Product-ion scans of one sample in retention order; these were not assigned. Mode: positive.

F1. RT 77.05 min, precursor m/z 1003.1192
strong (>30%): 985.1752 986.1425
medium (5-30%): 356.4355 564.7122 603.7001 633.0735 634.8688 718.8800 849.2816 876.9614 899.2776 919.3782 957.0472 968.5615

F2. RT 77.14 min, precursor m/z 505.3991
strong (>30%): 487.4829
medium (5-30%): 277.2531 283.3392 336.2823 388.2876 433.4993 445.4489 446.4199 447.4470 469.5114 478.4836 488.4998 496.8313 497.5019

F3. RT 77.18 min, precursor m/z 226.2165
strong (>30%): 166.1631 169.1491 180.2102 208.2179 209.2666
medium (5-30%): 58.0477 151.1947 155.1892 168.1821 181.2326 184.1950 185.0663 193.2059
weak (<5%): 183.1514

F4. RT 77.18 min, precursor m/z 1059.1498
strong (>30%): 201.1273
medium (5-30%): 173.0959 219.1386 243.1742
weak (<5%): 107.9157 123.1169 247.1645 303.7909 409.7362 431.2243 474.9355 526.0214 617.4530 802.8276

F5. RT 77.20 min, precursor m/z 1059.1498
strong (>30%): 1043.1925
medium (5-30%): 906.2264
weak (<5%): 1025.3242

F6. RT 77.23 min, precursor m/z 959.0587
strong (>30%): 646.7878 941.1733 942.1364
medium (5-30%): 647.8105
weak (<5%): 924.1068

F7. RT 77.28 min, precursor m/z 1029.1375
strong (>30%): 1011.5416 1012.2194
medium (5-30%): 955.0574 971.0330 994.1733 1010.6637
weak (<5%): 197.1377 365.6727 633.8242 760.9458 774.6768 969.2194 1009.3734 1020.2568

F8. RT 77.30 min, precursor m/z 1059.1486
strong (>30%): 173.0958 201.1278
medium (5-30%): 124.1577 143.0034 170.9286 257.8798 259.2051 260.2118 290.6892 353.3698 421.7832 463.4792 532.8727 788.4079

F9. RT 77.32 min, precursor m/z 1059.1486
strong (>30%): 1042.1882
medium (5-30%): 1041.5040

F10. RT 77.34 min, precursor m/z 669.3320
strong (>30%): 295.2792 340.0457 652.1653
medium (5-30%): 283.3091 312.3745 550.8690 552.5859 650.8113
weak (<5%): 324.6804 593.5934 611.6003 612.9683

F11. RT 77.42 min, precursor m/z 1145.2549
strong (>30%): 1127.2637 1145.2671
medium (5-30%): 892.6645 1089.2013 1090.1930 1128.3516
weak (<5%): 428.3440 481.0622 804.8419 822.8820 977.1976 1061.3489 1092.2959 1143.4535

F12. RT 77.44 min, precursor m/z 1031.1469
strong (>30%): 1014.2466
medium (5-30%): 356.4080 968.0989 996.0911 1013.1722
weak (<5%): 424.1856 548.6056 629.7355 665.9012 859.0739 896.4904 960.1028 976.1896 985.6108

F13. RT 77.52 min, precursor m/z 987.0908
strong (>30%): 970.1532
medium (5-30%): 687.7646 967.8717 969.1039
weak (<5%): 579.9048

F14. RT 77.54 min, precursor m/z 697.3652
strong (>30%): 323.2987 580.7611 679.8580 680.4950
medium (5-30%): 305.3271 311.3025 340.0928 552.6693 610.5168 639.7800 678.7537
weak (<5%): 426.4840 637.6179 638.3616

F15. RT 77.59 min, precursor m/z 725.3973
strong (>30%): 351.3771 364.3373 608.7484 707.6830 708.5198
medium (5-30%): 340.0771 361.3229 362.3102 365.2781 578.6466 666.7394 687.1159 690.8109 706.7179

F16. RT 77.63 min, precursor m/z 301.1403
strong (>30%): 283.3290
medium (5-30%): 111.0119 147.1420 155.1750 161.1111 182.2017 189.1021 199.2285 229.1745 241.0168 245.1816 254.1875 255.1976 284.1201

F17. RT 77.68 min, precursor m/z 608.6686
strong (>30%): 590.7274 591.7366
medium (5-30%): 552.4819

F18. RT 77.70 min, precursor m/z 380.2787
strong (>30%): 362.3735 363.2372
medium (5-30%): 177.0673 190.0042 226.2590 231.2773 264.1907 294.3497 296.0227 309.2727 320.2840 321.1721 322.1318 365.2256

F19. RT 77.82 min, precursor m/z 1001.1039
strong (>30%): 983.2700 984.2167
medium (5-30%): 422.9758 539.0672 651.0767 653.5866 726.7336 747.8333 748.8484 941.3628 947.2382 965.0107 966.3282 971.2198

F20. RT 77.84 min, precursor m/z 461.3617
strong (>30%): 85.0997 99.0929 141.0949 155.1463 289.1016 303.1217 307.2532 321.2312
medium (5-30%): 83.0847 149.0558 443.3922
weak (<5%): 167.0611 403.2779 444.2665

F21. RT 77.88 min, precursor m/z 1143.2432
strong (>30%): 1125.2994 1126.3987
medium (5-30%): 359.3048 612.8401 863.0057 891.8879 1090.3287 1108.0897
weak (<5%): 596.8563 647.8311 777.0795 889.5246 955.2582 1141.3817

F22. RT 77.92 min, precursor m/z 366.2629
strong (>30%): 308.9147 340.1851 348.2854
medium (5-30%): 168.1173 241.2863 267.1084 294.2426 306.2812 311.3579 320.3796 338.2874 350.2648
weak (<5%): 235.1384 284.3438

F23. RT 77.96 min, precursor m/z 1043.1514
strong (>30%): 1025.2549 1026.2628
medium (5-30%): 715.7944 945.0884 1008.1650
weak (<5%): 342.3350 424.5167 435.0083 577.3134 805.1604 983.1100 985.0817 999.4418 1024.3636

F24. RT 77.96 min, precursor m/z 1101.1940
strong (>30%): 173.0955 201.1275
medium (5-30%): 141.1753 171.0675 257.8386 259.2051 305.0927 352.8061 388.8295 456.1317 650.6440 778.2750 905.8307

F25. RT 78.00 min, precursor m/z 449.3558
strong (>30%): 99.1222 141.0833 142.1624 289.1091 290.2211 291.1402 308.1800 309.2083
medium (5-30%): 86.0474 143.0658 151.0455 307.2193 391.0220 431.3710

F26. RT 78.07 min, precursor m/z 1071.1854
strong (>30%): 1053.2854 1054.2533
medium (5-30%): 950.3607 1005.8107 1008.1227 1013.1744 1036.1848
weak (<5%): 370.3354 697.6075 715.7590 748.9653 798.1059 955.1406 1015.1135

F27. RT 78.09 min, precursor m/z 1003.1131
strong (>30%): 985.4067 986.2109
medium (5-30%): 547.4255 607.5938 634.1833 645.8359 649.0228 807.1107 888.9461 915.1910 917.9560 959.3308 971.4323 984.4790

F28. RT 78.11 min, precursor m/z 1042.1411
strong (>30%): 1024.1219 1025.2251
medium (5-30%): 293.1970 538.7133 656.4969 674.7711 832.6873 862.9922 944.0365 983.1779 984.2795 998.2795 1006.1897 1007.2510

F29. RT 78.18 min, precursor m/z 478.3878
strong (>30%): 419.8524
medium (5-30%): 102.1275 167.9935 304.9038 322.9148 360.8390
weak (<5%): 263.8993 418.8586

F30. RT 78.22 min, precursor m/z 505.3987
strong (>30%): 447.2801 469.5741 487.5452 488.4344 497.3277
medium (5-30%): 221.2482 249.1782 309.1119 321.2144 337.6693 361.2973 445.3605 446.4475 489.2452

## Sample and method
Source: Homo sapiens
Acquired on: LTQ Orbitrap Velos
Method: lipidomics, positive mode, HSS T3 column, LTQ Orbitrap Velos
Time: 48 h
Material: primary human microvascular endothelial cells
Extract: MPLEx chloroform phase (lipids)
Treatment: mock infection
Project: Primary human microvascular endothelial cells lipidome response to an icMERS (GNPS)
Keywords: omics, lipidomics, MERS-CoV
Repository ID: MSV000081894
